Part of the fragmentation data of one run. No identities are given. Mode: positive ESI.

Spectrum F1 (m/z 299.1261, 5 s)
<pre>
186.995[10000]
130.934[7441]
243.056[4707]
96.949[1490]
153.009[1075]
198.104[886]
170.080[880]
180.975[877]
216.948[872]
156.096[833]
</pre>

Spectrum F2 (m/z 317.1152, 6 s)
<pre>
317.116[10000]
256.964[8423]
300.264[687]
257.963[538]
257.139[526]
98.976[517]
258.253[506]
300.176[474]
298.898[473]
282.248[460]
</pre>

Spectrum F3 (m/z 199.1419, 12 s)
<pre>
98.973[10000]
158.007[6489]
157.969[3545]
139.997[1771]
157.092[986]
180.973[880]
97.989[572]
116.945[558]
54.986[504]
57.935[416]
</pre>

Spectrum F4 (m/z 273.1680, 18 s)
<pre>
256.256[10000]
59.061[7125]
256.145[4505]
231.129[3863]
256.226[3572]
214.137[2211]
118.082[1715]
88.111[1418]
171.105[1303]
128.949[1091]
</pre>

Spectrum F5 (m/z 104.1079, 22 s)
<pre>
104.104[10000]
60.081[4038]
58.066[2805]
59.073[283]
87.041[170]
</pre>

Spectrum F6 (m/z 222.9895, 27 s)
<pre>
222.990[10000]
149.025[4858]
140.938[1318]
120.081[636]
121.026[611]
177.052[607]
205.111[567]
134.028[508]
205.080[425]
98.976[394]
</pre>

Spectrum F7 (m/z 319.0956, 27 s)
<pre>
319.097[10000]
138.938[1399]
136.940[917]
220.943[801]
236.917[542]
218.943[362]
234.917[92]
258.988[84]
237.091[78]
191.981[77]
</pre>

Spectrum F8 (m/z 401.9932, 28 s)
<pre>
237.990[10000]
320.104[6129]
222.012[4818]
191.980[3566]
320.120[3201]
304.129[2906]
319.891[2692]
303.916[2597]
342.076[2585]
319.955[2405]
</pre>

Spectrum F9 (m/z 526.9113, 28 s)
<pre>
526.918[10000]
166.952[5210]
346.930[4341]
452.941[2081]
428.931[1658]
429.049[1658]
347.072[1656]
429.011[1565]
466.947[1537]
112.895[1525]
</pre>

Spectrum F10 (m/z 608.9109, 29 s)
<pre>
608.919[10000]
425.131[5020]
223.023[2433]
510.936[2411]
346.935[1968]
166.951[1829]
511.228[1534]
451.014[1482]
331.069[1323]
546.989[1224]
</pre>

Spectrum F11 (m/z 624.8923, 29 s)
<pre>
425.138[10000]
608.095[4785]
426.145[4326]
562.907[4108]
564.898[3705]
204.081[3241]
346.936[3226]
526.909[3219]
527.020[3141]
166.948[2998]
</pre>

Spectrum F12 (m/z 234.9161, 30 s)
<pre>
136.940[10000]
234.917[2732]
179.107[398]
</pre>

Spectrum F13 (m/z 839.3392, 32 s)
<pre>
453.167[10000]
425.136[4851]
839.342[1588]
</pre>

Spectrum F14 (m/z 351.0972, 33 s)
<pre>
351.100[10000]
333.202[284]
291.100[266]
269.117[255]
301.221[232]
292.115[228]
136.943[205]
123.081[197]
291.126[190]
291.147[190]
</pre>

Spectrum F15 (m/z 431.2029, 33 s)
<pre>
297.132[10000]
133.065[9243]
279.122[1838]
151.078[558]
415.210[418]
413.195[398]
119.086[366]
105.072[335]
129.053[324]
135.081[305]
</pre>

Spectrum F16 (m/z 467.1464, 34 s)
<pre>
467.151[10000]
450.155[1017]
409.164[500]
394.090[373]
407.164[371]
407.185[348]
137.080[328]
406.951[255]
385.163[248]
450.321[244]
</pre>

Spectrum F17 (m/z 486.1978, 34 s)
<pre>
486.193[10000]
133.064[1868]
238.090[1591]
352.122[1250]
469.340[937]
71.062[762]
336.125[703]
202.053[635]
72.082[605]
249.113[544]
</pre>

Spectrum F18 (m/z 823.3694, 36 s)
<pre>
437.194[10000]
823.364[4170]
409.160[2986]
453.168[735]
</pre>

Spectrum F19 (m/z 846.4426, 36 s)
<pre>
415.211[10000]
432.238[5088]
846.441[2441]
119.086[1085]
281.139[689]
135.080[317]
</pre>

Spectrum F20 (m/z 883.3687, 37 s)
<pre>
453.167[10000]
883.367[2142]
469.162[1964]
</pre>

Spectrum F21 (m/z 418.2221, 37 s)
<pre>
418.222[10000]
120.088[3833]
119.086[3284]
121.092[931]
135.081[578]
401.335[553]
401.270[338]
383.322[312]
136.082[280]
401.168[277]
</pre>

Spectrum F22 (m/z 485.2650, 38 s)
<pre>
485.264[10000]
71.062[3125]
284.180[201]
468.354[184]
425.127[131]
283.173[121]
</pre>

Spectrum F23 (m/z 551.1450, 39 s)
<pre>
453.168[10000]
551.144[1233]
</pre>

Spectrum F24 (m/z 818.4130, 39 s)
<pre>
415.212[10000]
432.236[6060]
818.424[2947]
387.186[2469]
404.208[1290]
119.086[831]
281.137[469]
</pre>

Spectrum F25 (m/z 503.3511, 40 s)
<pre>
89.109[10000]
88.113[7276]
72.083[5056]
415.214[619]
501.706[415]
</pre>

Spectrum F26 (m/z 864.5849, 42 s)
<pre>
415.211[10000]
416.218[9175]
417.218[7271]
433.227[4939]
432.238[4663]
450.175[4028]
434.245[2629]
450.238[2563]
433.248[2402]
453.166[2250]
</pre>

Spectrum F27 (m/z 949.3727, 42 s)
<pre>
453.167[10000]
949.375[4075]
535.170[3794]
889.347[1785]
475.149[638]
867.376[509]
437.200[375]
</pre>

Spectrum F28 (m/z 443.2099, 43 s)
<pre>
443.208[10000]
119.085[5776]
383.171[445]
170.150[414]
426.306[406]
360.955[360]
133.063[350]
339.305[305]
293.136[295]
135.078[288]
</pre>

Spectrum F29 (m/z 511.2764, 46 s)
<pre>
511.278[10000]
453.167[9307]
97.076[5254]
437.195[3374]
494.213[2585]
452.171[1318]
96.924[796]
143.156[636]
396.106[441]
332.140[431]
</pre>

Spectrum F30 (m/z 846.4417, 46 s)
<pre>
415.212[10000]
432.239[3105]
846.443[1754]
119.086[898]
281.139[614]
</pre>

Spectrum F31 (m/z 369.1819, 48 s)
<pre>
313.119[10000]
369.182[8413]
83.050[1174]
257.060[1145]
175.014[634]
227.048[455]
331.316[333]
</pre>

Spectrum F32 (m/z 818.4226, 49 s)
<pre>
387.192[10000]
415.212[4775]
404.220[3201]
432.238[1409]
331.129[1084]
119.087[521]
801.395[446]
453.171[369]
</pre>

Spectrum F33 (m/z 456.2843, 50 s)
<pre>
456.281[10000]
88.113[4040]
439.328[820]
59.063[479]
454.717[291]
</pre>

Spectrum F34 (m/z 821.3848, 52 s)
<pre>
453.168[10000]
437.193[3440]
407.181[2468]
407.144[1604]
</pre>

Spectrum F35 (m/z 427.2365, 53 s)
<pre>
427.236[10000]
59.063[2198]
410.320[309]
</pre>

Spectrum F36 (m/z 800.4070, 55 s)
<pre>
415.210[10000]
369.185[4246]
432.239[3752]
386.209[2327]
313.119[1434]
453.166[957]
399.200[886]
449.147[738]
416.243[723]
454.175[715]
</pre>

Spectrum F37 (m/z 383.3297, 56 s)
<pre>
383.329[10000]
301.140[3579]
366.292[843]
239.150[218]
322.991[208]
365.313[161]
59.066[153]
366.338[139]
249.111[134]
254.202[109]
</pre>

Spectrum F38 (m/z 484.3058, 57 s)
<pre>
484.305[10000]
88.113[3076]
467.359[916]
327.204[275]
245.208[223]
133.086[147]
466.290[131]
89.059[119]
482.762[113]
88.076[105]
</pre>

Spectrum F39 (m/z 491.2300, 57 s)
<pre>
491.232[10000]
59.063[1458]
409.162[335]
432.220[302]
449.163[213]
431.124[178]
474.256[146]
431.037[116]
416.213[114]
283.085[113]
</pre>

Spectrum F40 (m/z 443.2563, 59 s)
<pre>
443.256[10000]
59.062[2235]
119.085[991]
398.204[268]
264.132[145]
120.088[120]
425.369[113]
263.128[104]
147.118[93]
301.137[83]
</pre>

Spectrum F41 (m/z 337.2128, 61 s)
<pre>
337.215[10000]
59.063[6191]
320.263[607]
133.063[519]
279.096[502]
187.111[478]
319.259[446]
161.098[217]
159.114[188]
</pre>

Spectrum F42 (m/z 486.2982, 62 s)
<pre>
486.294[10000]
88.112[2437]
469.181[1060]
469.208[709]
469.364[589]
469.243[523]
383.113[502]
235.094[242]
71.062[221]
119.085[206]
</pre>

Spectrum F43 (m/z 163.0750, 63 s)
<pre>
163.073[10000]
105.034[7036]
77.041[4160]
134.101[1530]
103.957[898]
148.105[893]
117.075[476]
</pre>

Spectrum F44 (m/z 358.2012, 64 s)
<pre>
358.202[10000]
341.094[6465]
256.963[2627]
313.143[1992]
149.024[818]
205.087[753]
91.054[587]
297.982[398]
323.253[369]
229.046[349]
</pre>

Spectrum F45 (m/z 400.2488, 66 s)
<pre>
400.251[10000]
88.113[9092]
383.279[2739]
271.154[2605]
233.119[1028]
133.065[744]
300.161[689]
119.085[568]
308.191[497]
165.088[460]
</pre>

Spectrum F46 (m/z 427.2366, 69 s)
<pre>
427.237[10000]
59.062[2222]
385.179[382]
273.054[370]
329.106[348]
395.190[329]
392.334[289]
385.192[286]
315.179[237]
365.222[223]
</pre>

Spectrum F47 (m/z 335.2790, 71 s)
<pre>
195.122[10000]
133.084[4345]
89.062[2807]
300.199[2545]
149.025[1894]
243.271[1529]
317.267[1455]
242.276[1270]
256.977[1178]
256.962[1029]
</pre>

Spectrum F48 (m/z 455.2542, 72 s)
<pre>
455.253[10000]
59.063[4854]
438.357[419]
420.312[158]
</pre>

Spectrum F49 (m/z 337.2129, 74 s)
<pre>
59.063[10000]
337.214[9951]
279.089[621]
276.141[377]
319.230[317]
133.063[315]
</pre>

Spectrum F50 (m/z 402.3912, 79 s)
<pre>
402.393[10000]
385.280[1132]
272.164[689]
299.259[321]
385.207[312]
341.971[258]
133.064[254]
385.253[251]
273.159[249]
270.319[229]
</pre>

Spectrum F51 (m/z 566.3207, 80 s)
<pre>
566.323[10000]
507.248[3386]
415.204[1407]
549.269[1136]
414.202[1031]
383.260[840]
133.064[667]
146.982[386]
531.293[383]
119.083[287]
</pre>

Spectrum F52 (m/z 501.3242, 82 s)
<pre>
501.318[10000]
380.261[1731]
122.070[1709]
59.062[547]
126.040[154]
441.105[67]
361.270[60]
</pre>

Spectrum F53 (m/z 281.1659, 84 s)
<pre>
151.027[10000]
150.025[8130]
149.021[5381]
281.165[2773]
207.091[2202]
206.092[834]
205.083[313]
</pre>

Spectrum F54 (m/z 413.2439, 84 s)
<pre>
59.062[10000]
133.065[4623]
301.144[2181]
293.181[1987]
395.292[1538]
279.120[1454]
184.071[1049]
133.077[669]
59.083[595]
88.115[545]
</pre>

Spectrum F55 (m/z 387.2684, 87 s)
<pre>
387.265[10000]
267.162[2201]
284.250[2095]
327.185[785]
226.253[612]
370.132[553]
327.080[551]
370.246[447]
238.255[393]
352.318[359]
</pre>

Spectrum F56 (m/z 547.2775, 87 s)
<pre>
184.072[10000]
547.278[6158]
530.379[4239]
185.076[2827]
119.087[979]
404.232[860]
529.365[827]
529.340[761]
133.085[617]
291.233[554]
</pre>

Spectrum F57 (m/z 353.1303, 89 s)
<pre>
353.130[10000]
336.261[298]
74.098[279]
271.146[267]
127.083[244]
336.282[223]
293.065[208]
336.215[198]
335.295[198]
252.181[193]
</pre>

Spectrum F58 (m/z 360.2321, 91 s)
<pre>
163.073[10000]
360.236[7770]
207.115[4079]
301.142[4063]
343.156[3471]
105.033[2406]
268.300[2375]
119.082[2253]
129.072[1459]
91.056[1249]
</pre>

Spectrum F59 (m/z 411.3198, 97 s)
<pre>
411.321[10000]
59.063[4268]
351.217[2915]
352.216[2185]
293.190[1993]
353.194[1750]
351.241[764]
350.986[654]
351.192[654]
329.184[634]
</pre>

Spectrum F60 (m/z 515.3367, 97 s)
<pre>
515.336[10000]
394.279[1458]
122.071[1434]
329.208[731]
330.210[709]
455.156[331]
237.117[297]
328.208[289]
133.083[269]
164.090[258]
</pre>

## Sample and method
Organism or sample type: Homo sapiens
Sample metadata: strain: HuH-7_Lok; medium: delipidated serum DMEM; dose: 200 µM oleate for 24 h; treatment: BSA-oleate; genotype: GCKR knockdown (shRNA); material: HuH-7_Lok liver cell line cells
Project: Metabolomics Workbench ST000679 - GNPS - Functional genomics study on Non Alcoholic fatty liver disease (NAFLD) - part II
